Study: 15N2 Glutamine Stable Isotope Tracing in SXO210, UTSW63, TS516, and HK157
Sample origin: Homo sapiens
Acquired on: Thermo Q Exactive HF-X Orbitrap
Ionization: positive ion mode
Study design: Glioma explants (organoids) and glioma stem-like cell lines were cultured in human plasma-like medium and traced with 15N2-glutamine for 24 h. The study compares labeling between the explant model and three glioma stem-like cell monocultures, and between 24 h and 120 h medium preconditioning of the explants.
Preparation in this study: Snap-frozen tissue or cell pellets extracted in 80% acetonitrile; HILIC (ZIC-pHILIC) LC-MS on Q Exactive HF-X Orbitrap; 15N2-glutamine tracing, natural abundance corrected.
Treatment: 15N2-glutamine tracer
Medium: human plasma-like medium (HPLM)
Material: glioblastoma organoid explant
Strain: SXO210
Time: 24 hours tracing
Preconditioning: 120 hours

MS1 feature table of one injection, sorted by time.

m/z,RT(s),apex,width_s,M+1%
75.100,196,6.3e4,21,-
212.078,196,5.7e4,15,-
400.243,196,5.0e4,9,-
116.070,197,5.2e5,27,-
214.179,197,1.1e5,51,-
233.914,197,1.0e5,29,-
424.362,197,8.7e4,15,-
308.278,197,8.6e4,21,-
369.187,197,8.3e4,11,-
462.210,198,5.0e5,13,-
212.099,198,4.4e5,8,-
685.388,198,3.5e5,19,-
423.181,198,3.3e5,82,-
343.198,198,2.3e5,21,-
231.142,198,2.2e5,48,-
388.226,198,2.1e5,43,-
164.091,198,1.1e5,31,-
200.164,198,9.0e4,25,-
449.325,198,8.4e4,11,-
570.456,198,6.9e4,23,-
212.119,198,6.3e4,16,-
483.140,199,1.6e5,16,-
212.038,199,1.4e5,15,-
121.101,199,1.0e5,10,-
200.128,199,9.7e4,21,-
244.263,199,9.0e4,9,-
239.138,199,8.6e4,15,-
109.076,199,7.7e4,7,-
70.065,199,7.6e4,14,-
127.086,199,6.5e4,10,-
180.174,200,4.2e5,8,-
208.169,200,3.6e5,14,-
163.148,200,2.0e5,9,-
399.324,200,1.2e5,16,-
178.986,200,1.2e5,39,-
181.158,200,1.1e5,9,-
227.163,200,1.0e5,10,-
335.278,200,9.9e4,39,-
93.070,200,9.3e4,19,-
309.125,200,8.7e4,13,-
634.450,200,8.4e4,13,-
622.362,200,7.9e4,10,-
170.096,200,7.1e4,19,-
235.912,200,6.5e4,5,-
212.077,200,5.3e4,13,-
404.226,200,5.0e4,10,-
444.174,202,4.6e5,11,-
343.294,202,2.5e5,16,-
81.070,202,1.7e5,21,-
272.321,202,1.4e5,24,-
190.097,202,1.0e5,8,-
259.020,202,9.6e4,13,-
115.075,202,8.3e4,18,-
262.200,203,4.9e5,16,-
303.045,203,4.7e5,11,-
282.145,203,2.5e5,9,-
446.187,203,1.7e5,17,-
267.076,203,1.2e5,13,-
98.984,203,1.2e5,22,-
561.263,203,1.1e5,8,-
126.102,203,7.7e4,10,-
125.082,203,6.7e4,17,-
646.470,203,5.2e4,6,-
231.169,204,5.9e5,8,16
123.055,204,4.7e5,8,-
666.431,204,2.4e5,10,-
534.310,204,2.4e5,10,-
578.336,204,1.4e5,11,-
242.174,204,1.3e5,18,-
346.222,204,1.2e5,8,-
170.081,204,1.1e5,22,-
694.462,204,1.1e5,5,-
390.283,204,8.8e4,13,-
166.159,204,8.0e4,5,-
191.092,204,6.5e4,8,-
316.068,204,6.2e4,7,-
240.268,204,5.9e4,17,-
541.346,205,7.2e5,14,33
638.400,205,2.1e5,10,-
231.123,205,1.8e5,6,-
84.044,205,1.7e5,19,-
123.080,205,1.4e5,14,-
313.175,205,1.2e5,31,-
319.226,205,1.2e5,8,-
369.120,205,1.1e5,23,-
273.130,205,7.7e4,7,-
301.212,205,7.4e4,11,-
142.086,205,7.4e4,35,-
230.174,206,5.9e5,8,-
652.416,206,2.2e5,10,-
169.133,206,1.8e5,13,-
318.190,206,1.7e5,9,-
342.237,206,1.6e5,8,-
252.156,206,1.4e5,9,-
575.278,206,1.4e5,6,-
107.085,206,1.1e5,27,-
388.341,206,1.1e5,23,-
163.038,206,1.1e5,15,-
478.206,206,8.9e4,19,-
459.163,207,7.0e5,11,32
490.283,207,3.9e5,9,47
260.185,207,2.8e5,9,-
154.086,207,2.7e5,10,-
327.106,207,2.7e5,14,-
499.156,207,2.6e5,13,-
206.092,207,2.3e5,6,-
110.071,207,1.6e5,15,-
131.081,207,1.5e5,22,-
288.216,207,9.8e4,9,-
253.154,207,9.0e4,7,-
251.149,207,8.6e4,15,-
376.195,207,7.6e4,6,-
210.112,207,7.4e4,7,-
106.065,207,6.7e4,25,-
257.302,207,5.9e4,9,-
228.268,208,4.5e5,40,22
348.325,208,4.0e5,44,-
104.016,208,3.4e5,9,-
170.153,208,3.2e5,8,-
246.205,208,3.0e5,17,-
494.200,208,2.4e5,9,-
133.064,208,2.0e5,15,-
84.081,208,2.0e5,21,-
334.336,208,2.0e5,13,-
460.215,208,2.0e5,9,-
604.258,208,1.8e5,9,-
184.169,208,1.6e5,9,-
339.175,208,1.2e5,7,-
624.385,208,1.2e5,8,-
341.395,208,1.1e5,15,-
138.091,208,1.1e5,18,-
272.180,208,8.3e4,13,-
362.252,208,8.0e4,15,-
128.107,208,7.3e4,10,-
678.475,208,7.2e4,13,-
168.068,208,6.7e4,5,-
124.061,208,6.1e4,9,-
218.103,208,5.3e4,11,-
209.041,210,6.3e5,9,-
477.173,210,4.9e5,11,24
238.140,210,4.7e5,10,-
198.079,210,4.6e5,9,-
515.129,210,2.0e5,10,35
328.222,210,1.6e5,10,-
306.305,210,1.5e5,14,-
152.143,210,1.4e5,8,-
429.375,210,1.2e5,16,-
135.116,210,1.2e5,11,-
214.983,210,1.1e5,54,-
204.122,210,1.1e5,16,-
382.315,210,1.0e5,9,-
244.133,210,1.0e5,17,-
610.369,210,1.0e5,6,-
181.122,210,6.9e4,9,-
325.320,210,6.8e4,20,-
274.201,210,6.0e4,7,-
446.257,211,6.2e5,9,23
402.211,211,4.1e5,14,-
258.169,211,3.2e5,10,-
416.371,211,2.4e5,20,-
231.022,211,2.2e5,10,-
105.070,211,2.1e5,17,-
297.132,211,1.8e5,16,-
283.262,211,1.7e5,7,-
431.237,211,1.6e5,14,-
240.158,211,1.6e5,8,-
284.133,211,1.5e5,8,-
254.114,211,1.4e5,7,-
367.208,211,1.1e5,9,-
228.159,211,1.0e5,8,-
248.163,211,8.3e4,11,-
246.133,211,7.4e4,10,-
432.394,211,7.2e4,18,-
442.334,211,7.0e4,8,-
284.294,211,6.9e4,37,-
153.127,211,6.6e4,11,-
424.362,211,6.3e4,15,-
532.381,211,5.9e4,8,-
302.206,212,3.8e5,14,-
225.197,212,2.9e5,18,-
162.112,212,2.2e5,8,-
304.200,212,2.0e5,6,-
302.097,212,1.5e5,12,-
143.081,212,1.5e5,17,-
227.123,212,1.2e5,15,-
226.143,212,1.2e5,6,-
305.062,212,1.1e5,7,-
272.294,212,1.0e5,40,-
207.133,212,1.0e5,10,-
160.096,212,9.0e4,15,-
213.094,212,7.6e4,32,-
500.159,212,7.6e4,9,-
293.190,212,7.5e4,6,-
206.139,212,6.2e4,12,-
216.195,212,5.4e4,9,-
302.209,213,1.4e5,14,-
349.328,213,1.3e5,20,-
170.117,213,1.1e5,6,-
267.107,213,1.1e5,8,-
120.055,213,9.7e4,30,-
